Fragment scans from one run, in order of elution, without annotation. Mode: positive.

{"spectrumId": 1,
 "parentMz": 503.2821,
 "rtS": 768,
 "peaks": [[139.074,60],[162.045,61],[168.075,34],[183.070,88],[201.205,73],[223.141,51],[275.796,50],[331.198,44],[336.053,58],[357.255,92],[381.183,37],[399.182,63],[399.227,78],[400.239,48],[402.469,40],[403.224,74],[433.077,46],[438.255,61],[443.330,46],[457.272,131],[458.280,64],[458.327,83],[478.857,81],[500.476,55],[501.357,60],[501.370,54],[501.383,68],[501.495,80],[503.279,1000]]}

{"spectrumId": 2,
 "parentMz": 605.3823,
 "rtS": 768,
 "peaks": [[88.074,123],[123.113,139],[133.092,105],[143.017,131],[184.107,116],[235.285,103],[371.174,134],[432.262,146],[458.323,75],[475.314,103],[488.708,87],[491.317,67],[492.080,54],[513.101,85],[528.471,87],[537.392,1000],[537.493,180],[538.396,314],[538.669,67],[539.390,116],[546.448,111],[557.485,100],[558.499,177],[572.349,116],[575.406,80],[591.520,103],[601.406,116],[602.479,98],[602.532,80],[602.591,216],[603.074,87],[603.261,95],[603.405,915],[603.489,234],[603.567,82],[605.385,152]]}

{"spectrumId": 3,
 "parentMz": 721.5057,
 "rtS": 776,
 "peaks": [[158.017,124],[175.030,93],[190.905,89],[194.997,86],[200.127,95],[200.960,113],[204.991,144],[209.121,104],[216.926,119],[218.064,137],[226.941,80],[247.034,99],[251.138,120],[352.899,82],[353.026,80],[391.133,95],[439.202,91],[441.137,117],[445.297,99],[452.279,109],[466.326,97],[496.262,78],[510.314,80],[548.473,91],[551.325,159],[552.342,88],[576.510,97],[585.268,104],[591.367,95],[607.992,80],[654.977,100],[663.457,135],[672.879,86],[685.436,1000],[703.453,89],[719.442,115]]}

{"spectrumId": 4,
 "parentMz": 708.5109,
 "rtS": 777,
 "peaks": [[92.110,89],[105.035,103],[149.130,89],[158.964,79],[177.070,81],[227.107,101],[245.114,87],[246.123,75],[351.170,86],[371.172,81],[433.133,91],[462.284,87],[495.268,301],[495.332,98],[496.282,129],[511.327,79],[531.087,86],[537.390,81],[547.414,82],[550.386,89],[551.330,875],[552.331,529],[553.333,81],[575.505,78],[591.912,79],[607.392,1000],[608.396,674],[609.400,146],[610.448,79],[663.451,816],[664.459,258],[665.461,101],[677.454,78],[705.527,129],[706.534,95],[708.502,168]]}

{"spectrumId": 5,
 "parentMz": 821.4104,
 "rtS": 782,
 "peaks": [[133.087,52],[156.137,61],[158.092,69],[158.963,58],[160.083,71],[160.133,56],[161.080,83],[174.948,56],[177.071,65],[200.127,67],[226.947,61],[226.971,52],[244.133,71],[285.174,53],[320.943,53],[321.146,55],[325.682,52],[334.135,92],[469.227,61],[583.484,74],[604.716,90],[612.986,57],[624.885,52],[633.157,52],[664.535,73],[684.937,56],[685.165,56],[685.264,64],[685.432,1000],[686.266,57],[686.343,58],[686.437,755],[686.561,63],[687.438,150],[690.086,57],[819.642,63]]}

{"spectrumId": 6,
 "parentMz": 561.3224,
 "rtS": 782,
 "peaks": [[126.028,100],[135.002,96],[157.084,116],[158.960,141],[162.996,130],[176.065,165],[184.889,108],[185.778,79],[216.929,75],[251.131,90],[282.305,100],[286.142,77],[304.991,90],[354.967,141],[361.842,106],[381.230,100],[413.973,88],[425.326,96],[435.181,112],[456.240,90],[457.277,86],[459.281,90],[469.477,69],[470.313,83],[504.443,65],[514.295,71],[515.326,271],[516.328,69],[516.895,112],[544.763,100],[555.904,79],[557.447,73],[559.379,354],[559.428,163],[559.526,185],[561.320,1000]]}

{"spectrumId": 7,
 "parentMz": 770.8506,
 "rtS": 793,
 "peaks": [[90.977,221],[115.076,95],[120.985,95],[140.066,118],[158.966,250],[195.172,122],[198.975,202],[226.952,1000],[232.894,95],[281.984,107],[294.940,198],[296.005,111],[298.029,120],[314.032,128],[336.931,190],[353.796,97],[362.840,146],[362.927,583],[395.683,136],[412.841,126],[430.913,454],[464.940,120],[496.886,95],[499.913,128],[521.457,128],[526.193,99],[565.470,103],[616.704,134],[628.993,97],[678.952,107],[702.672,103],[708.433,144],[727.481,120],[745.103,95],[767.481,418],[768.485,173]]}

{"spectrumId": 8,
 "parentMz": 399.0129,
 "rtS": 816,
 "peaks": [[124.081,121],[131.004,146],[161.035,121],[176.055,136],[177.006,214],[190.806,136],[194.168,146],[202.952,132],[231.982,134],[232.939,132],[232.963,242],[234.968,142],[237.976,123],[248.962,155],[250.973,378],[258.976,132],[260.959,1000],[266.952,138],[274.909,125],[278.968,545],[279.009,144],[282.937,130],[282.967,121],[286.031,157],[286.960,153],[287.011,151],[290.973,198],[300.964,138],[302.010,121],[309.001,146],[312.927,130],[317.976,149],[328.822,138],[335.966,144],[379.164,168],[392.881,132]]}

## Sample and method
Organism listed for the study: Homo sapiens
Instrument: maXis
Preparation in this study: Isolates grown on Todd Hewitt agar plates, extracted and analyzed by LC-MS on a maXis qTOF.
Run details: material: clinical isolate from cystic fibrosis patient; medium: Todd Hewitt agar
Dataset: CF Strains Todd Hewitt Agar
